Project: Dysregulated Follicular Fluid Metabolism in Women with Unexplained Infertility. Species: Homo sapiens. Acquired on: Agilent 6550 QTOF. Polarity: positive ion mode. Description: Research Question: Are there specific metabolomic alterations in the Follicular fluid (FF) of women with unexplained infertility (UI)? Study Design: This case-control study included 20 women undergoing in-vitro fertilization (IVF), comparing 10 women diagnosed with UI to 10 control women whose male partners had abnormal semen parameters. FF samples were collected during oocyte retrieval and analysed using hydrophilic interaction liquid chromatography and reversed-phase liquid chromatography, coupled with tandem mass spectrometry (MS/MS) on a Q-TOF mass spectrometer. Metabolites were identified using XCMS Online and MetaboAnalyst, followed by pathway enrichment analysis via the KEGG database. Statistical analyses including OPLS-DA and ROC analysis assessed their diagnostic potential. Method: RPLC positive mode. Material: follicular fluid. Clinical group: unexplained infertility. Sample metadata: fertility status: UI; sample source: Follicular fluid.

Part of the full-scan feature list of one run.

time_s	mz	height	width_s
24	236.1268	3.5e2	11
25	162.0626	6.7e2	14
25	542.5899	5.4e2	50
25	180.0668	5.2e2	24
25	177.1260	4.0e2	23
26	198.0924	3.9e2	19
26	238.0566	3.7e2	16
26	540.5896	2.8e2	13
26	345.1667	2.5e2	10
27	117.9941	5.1e2	21
27	151.0498	3.6e2	7
28	135.0526	1.6e3	20
28	149.0583	8.8e2	11
28	151.0374	4.8e2	29
28	486.6299	3.0e2	13
28	150.0747	2.5e2	11
30	120.0476	8.2e2	47
30	175.0719	4.2e2	9
30	109.0283	4.0e2	20
30	223.0931	3.8e2	22
30	105.0326	3.6e2	12
30	164.0528	3.6e2	6
30	166.0513	2.8e2	6
31	146.0903	6.1e2	17
31	259.0568	5.6e2	8
31	102.0548	4.6e2	17
31	146.9945	4.6e2	12
31	171.0571	4.2e2	10
31	223.0597	3.6e2	10
31	268.0039	2.4e2	12
32	125.0593	1.0e3	36
32	206.9851	3.5e2	20
33	370.3521	4.5e2	17
33	510.8354	3.8e2	10
33	482.6336	3.7e2	16
33	191.1049	3.6e2	12
33	360.7019	3.5e2	29
33	255.1046	3.2e2	14
33	211.0599	3.1e2	6
33	161.0950	2.9e2	12
33	221.1517	2.6e2	10
34	231.0823	3.8e2	10
34	193.0841	3.7e2	14
36	149.0687	1.1e3	35
36	236.1251	4.8e2	16
36	202.1787	3.9e2	41
36	129.0999	3.5e2	16
37	153.0558	4.9e2	10
37	181.1209	3.9e2	8
37	101.0783	3.6e2	11
37	279.2303	3.4e2	28
37	143.1052	3.1e2	9
37	281.2452	3.0e2	25
38	125.1052	5.4e2	38
38	173.9979	4.6e2	18
38	189.0688	3.5e2	8
39	199.0487	4.5e2	12
39	192.9283	3.8e2	12
39	143.0820	3.6e2	25
39	652.4910	3.5e2	17
39	197.0771	3.1e2	17
41	147.0446	1.4e3	26
41	160.0526	7.1e2	52
41	148.0391	4.5e2	9
41	198.0904	3.2e2	9
41	148.0961	2.9e2	12
42	137.0239	6.3e2	17
42	276.9773	5.4e2	32
42	171.0618	5.2e2	14
42	174.1113	4.8e2	52
42	536.5731	4.5e2	25
43	192.8439	4.8e2	47
43	257.0593	4.1e2	23
43	221.1135	3.5e2	27
43	476.6178	2.8e2	10
44	163.1118	4.3e2	18
44	478.6144	3.9e2	23
45	149.0650	8.1e2	9
45	214.9707	5.4e2	37
46	166.0859	4.7e2	35
46	407.1068	4.7e2	39
46	259.0568	3.8e2	13
46	147.1144	3.4e2	11
47	125.0961	8.0e2	10
47	145.0695	6.7e2	10
47	179.1057	5.5e2	33
47	420.6567	3.4e2	17
48	237.1469	4.7e2	22
48	240.0508	4.6e2	10
48	148.0412	4.6e2	17
48	151.0401	4.5e2	10
48	201.0995	4.2e2	9
48	178.0719	4.0e2	9
48	188.0692	3.9e2	14
48	156.1374	2.9e2	14
49	145.0654	1.0e3	98
49	163.0368	8.0e2	16
49	154.0468	5.7e2	60
49	118.0646	4.2e2	6
49	156.9748	4.0e2	16
50	153.0560	5.0e2	10
50	265.0597	4.8e2	21
50	253.1047	4.8e2	9
50	215.1250	3.9e2	5
50	173.9982	2.5e2	6
51	134.0596	5.7e2	11
51	484.6311	4.5e2	11
51	190.9310	3.8e2	33
51	312.7720	2.6e2	10
53	110.0696	1.1e3	15
53	166.0497	5.4e2	25
53	126.0598	4.6e2	9
53	326.2916	3.0e2	10
54	161.0591	7.5e2	65
54	233.0782	5.1e2	36
54	129.0681	4.3e2	34
54	482.6331	3.5e2	10
54	267.0806	3.5e2	12
54	185.1159	3.4e2	11
54	510.8349	3.3e2	16
54	198.0943	3.3e2	9
55	162.0576	5.5e2	15
55	392.9506	3.8e2	7
55	419.3115	3.5e2	10
56	370.7129	4.0e2	25
56	594.5317	3.9e2	9
56	165.0637	3.8e2	11
56	129.1009	3.5e2	7
56	430.6917	3.4e2	13
56	175.0725	3.1e2	11
56	418.6592	3.0e2	22
57	108.0669	1.1e3	19
57	240.0824	5.3e2	9
57	133.9746	3.3e2	7
57	169.1212	3.1e2	7
58	235.0944	5.6e2	16
58	211.0922	5.1e2	9
58	160.0955	3.7e2	8
58	199.9987	2.8e2	7
59	161.0943	3.2e2	7
60	125.0590	7.8e2	8
60	180.0672	4.5e2	20
60	150.0545	3.9e2	7
60	211.0875	3.8e2	14
61	179.0194	1.4e4	18
61	143.0417	9.9e3	4
61	181.0151	7.6e3	7
61	241.0473	1.7e3	6
61	149.0695	8.7e2	22
61	141.9581	4.8e2	52
63	127.0237	1.3e4	17
63	141.0506	1.2e4	6
63	116.9943	7.9e3	11
63	118.9910	4.2e3	17
63	148.9439	4.0e3	18
63	172.0569	3.2e3	11
63	239.0515	3.1e3	12
63	114.0153	2.2e3	17
63	117.9933	2.0e3	6
63	150.9419	1.8e3	17
63	131.9294	1.6e3	17
63	233.0770	1.3e3	22
63	199.0935	1.1e3	13
63	206.9851	1.1e3	18
63	189.9707	8.4e2	57
63	133.9284	8.2e2	34
63	158.9354	7.9e2	24
63	175.0166	3.9e2	23
66	185.0652	8.1e3	11
66	256.8188	7.3e3	18
66	196.8640	4.6e3	18
66	215.0569	1.5e3	20
66	107.5444	1.2e3	27
66	127.5562	8.1e2	85
66	190.9301	7.9e2	30
66	191.1052	5.8e2	26
66	192.9275	5.1e2	26
66	134.8859	3.8e2	31
71	225.0719	9.2e3	21
71	173.0771	3.1e3	20
71	231.0823	2.5e3	20
71	171.0621	1.8e3	22
71	261.1271	1.6e3	25
71	165.0528	9.8e2	20
71	349.0829	7.5e2	22
77	282.1183	1.4e4	27
77	175.1176	1.1e4	17
77	131.1169	9.5e3	14
77	181.1070	8.0e3	14
77	262.1272	7.9e3	14
77	130.0491	6.2e3	24
77	156.0751	5.4e3	30
77	108.0442	5.0e3	22
77	227.0785	3.9e3	17
77	127.0742	3.7e3	48
77	249.0598	3.7e3	27
77	126.0545	2.8e3	19
77	126.0638	2.6e3	33
77	170.0583	2.1e3	34
77	302.1200	1.6e3	14
77	123.0433	9.2e2	63
77	195.0625	8.7e2	46
77	242.1035	8.2e2	27
77	285.0647	7.8e2	20
81	205.0958	8.4e3	23
81	144.0791	6.9e3	27
81	151.0603	3.5e3	24
81	396.1604	1.6e3	17
81	398.1360	1.2e3	17
81	211.0569	6.0e2	36
85	249.1058	1.4e4	14
85	276.1426	6.4e3	17
85	106.0854	5.4e3	14
85	294.1533	4.0e3	17
85	162.0748	2.2e3	28
85	132.0450	1.1e3	35
85	142.9830	6.5e2	102
85	215.1376	5.4e2	31
85	248.1471	4.4e2	28
88	121.0396	1.1e4	17
88	129.0652	7.9e3	21
88	152.0216	5.1e3	17
88	210.0489	4.3e3	17
88	117.1378	3.9e3	17
88	149.0443	2.7e3	24
88	310.1269	1.4e3	39
88	260.1114	1.2e3	24
88	189.9911	6.3e2	44
88	145.1330	5.7e2	29
88	140.0528	5.3e2	21
88	139.9866	3.2e2	24
91	100.0754	7.3e3	36
91	185.0778	6.4e3	21
91	152.0696	6.1e3	47
91	110.0600	6.1e3	33
91	113.0592	5.8e3	33
91	188.1746	5.8e3	17
91	201.1012	5.5e3	24
91	129.1015	4.4e3	16
91	104.0696	4.2e3	13
91	149.0587	4.1e3	20
91	171.1480	3.7e3	17
91	131.0483	3.7e3	20
91	102.0465	3.4e3	13
91	360.1638	1.6e3	20
91	163.1113	1.4e3	13
91	312.1305	1.1e3	22
91	218.1123	1.1e3	16
91	224.0905	9.2e2	29
91	141.0897	8.8e2	13
91	229.1533	6.8e2	13
91	161.0379	6.6e2	53
91	315.1287	6.5e2	21
91	145.0323	6.2e2	16
91	206.0241	5.8e2	13
94	123.0546	1.1e4	13
94	170.0910	1.1e4	10
94	247.1061	8.9e3	20
94	186.1114	8.0e3	13
94	298.0955	7.8e3	17
94	118.0652	7.8e3	36
94	136.0617	7.4e3	21
94	143.0797	7.2e3	10
94	130.0645	7.1e3	33
94	159.0904	6.9e3	28
94	112.0755	4.7e3	16
94	187.0937	4.6e3	20
94	131.1169	4.2e3	20
94	184.0626	3.6e3	13
94	142.1218	3.5e3	13
94	124.0851	3.5e3	30
94	180.0870	2.8e3	19
94	158.1165	2.7e3	17
94	269.0893	2.3e3	20
94	184.0960	2.2e3	26
94	229.1171	2.1e3	20
94	157.0961	1.9e3	31
94	202.1060	1.8e3	46
94	160.0524	1.7e3	14
94	134.1162	1.3e3	24
94	270.1325	1.3e3	13
94	270.0942	1.3e3	13
94	162.0561	1.2e3	24
94	240.1208	1.2e3	28
94	238.1061	1.1e3	33
94	160.0738	1.0e3	37
94	236.0900	9.7e2	27
94	256.0779	9.4e2	17
94	232.1166	9.3e2	30
94	254.1024	9.3e2	39
94	278.2050	8.8e2	13
94	207.0794	8.4e2	33
94	187.0610	8.0e2	19
94	151.0379	7.1e2	23
94	314.0907	7.0e2	24
94	204.1217	6.4e2	30
94	154.1221	6.0e2	19
94	182.1114	5.9e2	21
94	264.1211	5.6e2	21
94	106.0652	4.7e2	34
94	266.1023	4.6e2	21
94	250.0373	4.4e2	13
94	100.0392	4.3e2	20
98	159.0639	9.4e3	16
98	146.0591	7.9e3	35
98	286.1419	3.6e3	26
98	105.0333	3.2e3	20
98	179.0662	3.1e3	193
98	209.0895	2.6e3	16
98	196.0949	2.4e3	21
98	175.1442	2.4e3	13
98	171.0979	2.3e3	14
98	171.1112	2.1e3	14
98	116.0529	2.0e3	16
98	141.0648	1.9e3	23
98	192.0642	1.7e3	19
98	126.0913	1.7e3	33
98	285.1303	1.6e3	23
98	269.1363	1.5e3	18
98	137.0622	1.5e3	14
98	190.0852	1.4e3	22
98	192.1216	1.3e3	21
98	148.0959	1.3e3	28
98	141.0536	1.2e3	27
98	201.0676	1.2e3	16
98	215.0525	1.2e3	14
98	160.1325	1.1e3	19
98	203.0863	1.0e3	23
98	226.1083	1.0e3	24
98	242.0620	9.8e2	23
98	274.1625	8.9e2	28
98	256.1192	8.5e2	26
98	208.0959	7.8e2	31
98	206.0791	7.7e2	19
98	272.1476	7.6e2	31
98	234.0834	7.2e2	16
98	244.1217	6.3e2	20
98	172.1325	6.1e2	24
98	243.0974	6.0e2	20
98	251.1222	5.9e2	20
98	110.0979	5.6e2	33
98	284.1473	5.6e2	25
98	186.1476	4.9e2	18
98	292.1661	4.1e2	21
98	272.1175	3.9e2	16
98	166.0486	3.8e2	20
98	147.1152	3.7e2	27
98	278.1556	3.6e2	23
101	125.0699	1.3e4	18
101	211.1054	4.3e3	16
101	178.0616	3.1e3	16
101	139.0535	3.1e3	18
101	117.0563	2.3e3	35
101	213.1201	2.2e3	21
101	168.1009	1.7e3	12
101	138.0904	1.6e3	21
101	235.2004	1.1e3	23
101	209.1561	1.1e3	32
101	115.0384	1.1e3	18
101	240.0853	9.7e2	50
101	329.1559	7.6e2	27
101	190.1057	7.1e2	33
101	114.9834	6.7e2	82
101	222.0758	5.6e2	31
101	260.1482	5.5e2	42
101	288.1428	5.2e2	37
101	314.1589	4.9e2	35
101	112.1110	4.3e2	16
101	289.0906	4.2e2	25
101	228.1581	4.2e2	14
101	256.2616	3.3e2	27
105	148.0419	8.5e3	21
105	102.0910	7.3e3	18
105	155.0804	5.8e3	14
105	135.0458	5.6e3	18
105	124.0501	4.5e3	20
105	103.0385	3.6e3	16
105	157.0465	2.4e3	14
105	194.0811	9.2e2	31
105	284.1151	6.7e2	30
105	225.1471	6.5e2	18
105	274.1284	6.2e2	33
105	145.1033	5.7e2	44
105	239.1399	5.3e2	35
105	228.0965	4.9e2	21
105	224.0521	4.5e2	14
105	255.0461	3.6e2	72
107	183.1113	7.0e3	11
107	231.0822	4.4e3	16
107	203.1487	3.1e3	13
107	168.0744	3.1e3	11
107	266.1586	2.7e3	13
107	223.1044	2.5e3	16
107	122.0593	1.8e3	53
107	141.1008	1.4e3	9
107	147.0444	1.4e3	68
107	164.9197	1.3e3	54
107	246.1323	1.2e3	38
107	234.1321	1.2e3	18
107	261.0110	1.0e3	13
